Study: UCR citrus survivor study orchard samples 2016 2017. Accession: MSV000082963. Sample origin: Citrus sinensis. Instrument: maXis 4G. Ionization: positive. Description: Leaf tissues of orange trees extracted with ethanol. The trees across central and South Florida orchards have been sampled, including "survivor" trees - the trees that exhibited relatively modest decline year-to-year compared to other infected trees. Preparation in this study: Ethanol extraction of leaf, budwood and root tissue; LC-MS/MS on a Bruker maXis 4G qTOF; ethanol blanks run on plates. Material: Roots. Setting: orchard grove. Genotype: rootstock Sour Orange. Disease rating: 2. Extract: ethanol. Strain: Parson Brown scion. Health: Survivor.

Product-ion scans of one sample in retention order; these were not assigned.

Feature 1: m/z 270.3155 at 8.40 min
m/e, Relative intensity
133.0260, 0.10
135.0820, 0.14
137.0480, 0.08
154.0215, 0.08
189.0029, 0.10
210.9509, 0.09
224.0670, 0.08
230.8557, 0.11
245.9932, 0.08
270.3164, 1.00

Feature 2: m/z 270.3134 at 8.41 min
m/e, Relative intensity
97.0986, 0.12
193.9443, 0.13
221.9400, 0.11
223.9583, 0.10
238.1066, 0.15
239.9471, 0.11
244.9378, 0.16
249.1308, 0.11
250.1307, 0.10
270.3152, 1.00

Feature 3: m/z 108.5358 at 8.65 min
m/e, Relative intensity
82.0344, 0.11
86.5041, 0.16
95.0112, 0.15
97.5130, 0.13
98.5108, 1.00
106.5174, 0.07
106.5382, 0.12

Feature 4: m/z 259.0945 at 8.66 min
m/e, Relative intensity
179.0235, 0.11
189.0530, 0.17
198.9146, 0.10
229.0465, 0.39
234.9416, 0.26
235.9326, 0.10
252.1471, 0.12
252.9470, 0.20
253.9504, 0.12
259.0962, 1.00

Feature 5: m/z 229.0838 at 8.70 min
m/e, Relative intensity
124.0783, 0.10
132.0559, 0.07
143.0413, 0.07
175.0413, 0.14
186.9564, 0.07
187.0429, 0.09
200.9420, 0.09
201.1121, 0.07
213.0556, 0.16
229.0858, 1.00

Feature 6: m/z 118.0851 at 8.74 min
m/e, Relative intensity
76.9260, 0.04
118.0851, 1.00

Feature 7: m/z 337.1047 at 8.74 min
m/e, Relative intensity
110.0882, 0.21
131.0017, 0.11
136.0038, 0.17
230.0827, 0.14
231.1362, 0.14
235.9363, 0.15
272.8791, 0.12
307.8802, 0.17
308.9109, 0.15
337.1030, 1.00

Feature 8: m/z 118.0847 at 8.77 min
m/e, Relative intensity
76.9306, 0.04
118.0864, 1.00

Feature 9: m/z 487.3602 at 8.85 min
m/e, Relative intensity
336.9043, 0.06
339.3893, 0.06
397.1702, 0.06
397.7936, 0.06
406.8676, 0.07
428.8481, 0.13
429.3469, 0.07
446.8658, 0.07
484.9427, 0.06
487.3599, 1.00

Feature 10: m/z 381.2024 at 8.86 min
m/e, Relative intensity
97.0989, 0.05
134.9296, 0.06
163.0759, 0.05
303.8605, 0.06
325.1434, 0.12
339.1293, 0.04
340.1669, 0.04
353.2150, 0.06
362.2690, 0.05
381.2067, 1.00

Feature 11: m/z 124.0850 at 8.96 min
m/e, Relative intensity
84.9581, 0.15
86.9995, 0.03
88.0241, 0.05
97.0244, 0.07
97.9153, 0.03
114.0226, 0.07
115.9605, 0.04
124.0841, 1.00

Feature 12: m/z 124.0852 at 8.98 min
m/e, Relative intensity
84.0143, 0.06
84.9585, 0.13
102.9701, 0.06
124.0849, 1.00

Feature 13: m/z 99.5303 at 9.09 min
m/e, Relative intensity
87.0034, 0.34
88.0224, 0.45
96.0071, 1.00
97.0273, 0.36
97.1188, 0.45

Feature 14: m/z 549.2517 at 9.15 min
m/e, Relative intensity
376.1684, 0.06
377.9031, 0.05
405.2046, 0.06
421.2371, 0.07
447.2140, 0.06
455.9281, 0.05
461.2001, 0.07
493.2627, 0.05
521.2516, 0.13
549.2498, 1.00

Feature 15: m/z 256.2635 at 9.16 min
m/e, Relative intensity
103.9846, 0.06
229.0527, 0.12
232.9277, 0.07
234.9367, 0.07
235.9297, 0.08
238.0523, 0.07
250.0616, 0.09
250.9163, 0.08
252.9446, 0.08
256.2638, 1.00

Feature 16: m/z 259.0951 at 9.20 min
m/e, Relative intensity
208.9506, 0.12
217.0490, 0.11
217.0965, 0.11
231.1086, 0.09
234.9352, 0.18
236.9345, 0.11
248.9352, 0.09
251.9505, 0.09
252.9353, 0.21
259.0922, 1.00

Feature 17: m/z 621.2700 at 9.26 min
m/e, Relative intensity
433.1976, 0.10
447.2153, 0.06
474.2076, 0.06
475.2137, 0.05
519.2367, 0.10
521.2557, 0.11
547.2337, 0.15
549.2468, 0.07
593.2762, 0.12
621.2669, 1.00

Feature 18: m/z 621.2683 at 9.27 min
m/e, Relative intensity
445.1968, 0.03
447.2188, 0.06
474.1965, 0.03
519.2405, 0.03
521.2480, 0.04
522.2612, 0.03
547.2321, 0.09
548.2346, 0.05
593.2798, 0.04
621.2702, 1.00

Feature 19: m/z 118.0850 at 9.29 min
m/e, Relative intensity
75.0547, 0.07
76.9330, 0.07
103.0253, 0.04
118.0834, 1.00

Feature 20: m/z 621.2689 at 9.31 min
m/e, Relative intensity
417.1921, 0.06
446.2097, 0.09
475.2141, 0.06
519.2414, 0.14
521.2525, 0.09
547.2247, 0.07
547.2616, 0.05
547.8442, 0.06
549.2473, 0.05
621.2699, 1.00

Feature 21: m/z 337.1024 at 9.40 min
m/e, Relative intensity
166.0833, 0.14
193.0014, 0.12
219.9178, 0.12
243.8472, 0.12
279.8950, 0.12
280.9016, 0.15
324.1994, 0.15
328.9287, 0.14
332.3860, 0.16
337.1011, 1.00

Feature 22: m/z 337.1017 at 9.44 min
m/e, Relative intensity
234.8364, 0.11
263.2461, 0.09
263.9300, 0.09
273.8748, 0.10
279.9535, 0.10
302.8756, 0.10
308.9043, 0.10
312.9943, 0.10
314.1937, 0.12
337.1039, 1.00

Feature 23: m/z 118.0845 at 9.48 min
m/e, Relative intensity
76.9309, 0.11
99.9347, 0.06
103.0637, 0.05
112.9535, 0.04
118.0847, 1.00

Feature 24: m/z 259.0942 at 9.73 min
m/e, Relative intensity
124.9930, 0.10
136.0141, 0.09
149.0775, 0.11
189.0539, 0.15
201.0528, 0.12
222.0255, 0.13
235.8808, 0.10
236.9953, 0.11
252.9507, 0.14
259.0979, 1.00

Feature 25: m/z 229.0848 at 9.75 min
m/e, Relative intensity
133.9693, 0.09
145.9472, 0.12
157.1037, 0.07
169.0607, 0.08
170.9597, 0.09
188.9772, 0.11
199.0604, 0.09
201.1029, 0.08
209.9535, 0.07
229.0860, 1.00

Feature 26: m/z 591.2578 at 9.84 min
m/e, Relative intensity
430.2073, 0.03
445.2408, 0.04
473.2341, 0.08
474.2403, 0.07
487.2496, 0.12
488.2521, 0.04
503.2451, 0.07
531.2402, 0.10
589.2500, 0.04
591.2592, 1.00

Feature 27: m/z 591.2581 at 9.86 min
m/e, Relative intensity
433.2354, 0.05
459.2197, 0.08
460.2352, 0.10
461.2303, 0.06
473.2365, 0.05
487.2463, 0.12
532.2557, 0.08
533.2568, 0.11
589.2256, 0.07
591.2603, 1.00

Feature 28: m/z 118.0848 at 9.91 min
m/e, Relative intensity
76.9298, 0.15
92.9466, 0.03
96.9971, 0.05
118.0849, 1.00

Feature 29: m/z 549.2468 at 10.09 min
m/e, Relative intensity
376.1562, 0.03
447.1837, 0.07
461.1962, 0.07
475.2150, 0.03
476.2194, 0.16
477.2226, 0.05
503.2410, 0.09
521.2510, 0.11
530.9732, 0.03
549.2480, 1.00

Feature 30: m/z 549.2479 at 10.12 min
m/e, Relative intensity
405.2121, 0.07
461.1941, 0.08
476.2132, 0.19
477.2277, 0.10
489.2371, 0.09
503.2434, 0.20
504.2401, 0.08
521.2670, 0.08
522.2533, 0.06
549.2481, 1.00
